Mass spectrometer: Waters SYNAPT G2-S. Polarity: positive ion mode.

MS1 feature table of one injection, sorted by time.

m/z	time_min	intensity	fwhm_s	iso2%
321.166	4.26	3.3e2	68	-
457.203	4.34	1.2e3	25	-
523.269	4.34	9.1e2	25	-
397.144	4.34	6.8e2	28	-
207.137	4.34	4.3e2	56	-
203.143	4.34	2.8e2	28	-
243.061	4.40	1.9e3	20	-
215.128	4.40	1.5e3	20	-
167.106	4.40	1.3e3	21	-
185.115	4.40	7.6e2	45	-
249.145	4.48	1.4e3	16	-
229.084	4.48	1.3e3	21	-
413.141	4.48	1.2e3	20	-
287.099	4.48	9.6e2	40	-
209.116	4.48	8.5e2	20	-
175.148	4.48	7.4e2	28	-
113.940	4.48	3.0e2	44	-
140.068	4.54	2.3e3	133	-
163.075	4.54	2.3e3	20	-
135.081	4.54	1.2e3	45	-
249.149	4.54	1.1e3	32	-
431.176	4.54	1.1e3	20	-
257.117	4.54	1.1e3	28	-
223.133	4.54	8.6e2	20	-
173.132	4.54	6.3e2	12	-
101.940	4.54	3.9e2	92	-
111.969	4.54	2.6e2	23	-
273.108	4.61	1.7e3	23	-
223.072	4.61	1.6e3	23	-
149.133	4.61	1.6e3	40	-
157.101	4.61	1.1e3	32	-
453.209	4.61	7.5e2	41	-
191.940	4.61	7.3e2	101	-
251.163	4.61	4.6e2	41	-
267.156	4.61	3.1e2	56	-
309.167	4.67	1.5e3	28	-
233.153	4.67	1.3e3	16	-
445.140	4.67	1.3e3	20	-
236.938	4.67	9.6e2	116	-
371.168	4.67	8.2e2	33	-
245.076	4.67	2.0e2	33	-
354.226	4.73	2.2e3	25	-
229.122	4.73	1.9e3	23	-
297.165	4.73	1.3e3	15	-
158.961	4.73	9.3e2	189	-
141.069	4.73	7.6e2	76	-
153.066	4.73	6.7e2	61	-
217.122	4.73	6.5e2	25	-
155.085	4.73	6.5e2	28	-
193.132	4.73	5.0e2	16	-
187.076	4.73	3.1e2	68	-
291.120	4.81	2.2e3	20	-
235.169	4.81	1.9e3	28	-
172.977	4.81	1.8e3	16	-
275.163	4.81	1.4e3	16	-
545.284	4.81	1.4e3	16	-
231.138	4.81	1.3e3	36	-
183.116	4.81	1.0e3	25	-
128.063	4.81	7.8e2	32	-
219.138	4.81	7.3e2	16	-
201.126	4.81	6.3e2	32	-
237.150	4.81	3.1e2	28	-
313.161	4.81	2.8e2	68	-
159.080	4.81	2.7e2	40	-
187.147	4.81	2.2e2	33	-
545.786	4.87	3.8e2	36	-
307.151	4.95	7.5e2	23	-
314.138	4.95	5.8e2	23	-
214.918	4.95	5.1e2	64	-
141.071	4.95	3.1e2	36	-
271.093	4.95	2.8e2	40	-
137.965	4.95	2.8e2	36	-
268.910	5.00	1.8e3	84	-
193.050	5.00	1.6e3	13	-
307.116	5.00	9.9e2	25	-
117.935	5.00	9.1e2	100	-
167.917	5.00	8.4e2	76	-
177.129	5.00	5.7e2	41	-
303.124	5.00	5.2e2	15	-
196.912	5.00	4.3e2	79	-
357.841	5.00	3.0e2	31	-
247.890	5.00	2.7e2	28	-
253.141	5.08	2.3e3	15	-
165.091	5.08	1.3e3	28	-
245.894	5.08	6.9e2	101	-
241.106	5.08	6.2e2	20	-
209.928	5.08	5.9e2	149	-
469.166	5.08	3.3e2	33	-
199.021	5.14	2.3e3	20	-
235.169	5.14	2.1e3	24	-
191.107	5.14	1.8e3	28	-
149.096	5.14	1.7e3	16	-
275.160	5.14	1.4e3	20	-
285.075	5.14	1.4e3	20	-
476.247	5.14	1.3e3	15	-
121.101	5.14	1.1e3	20	-
167.107	5.14	6.9e2	16	-
127.039	5.14	6.4e2	20	-
245.115	5.14	5.9e2	16	-
265.102	5.14	5.5e2	31	-
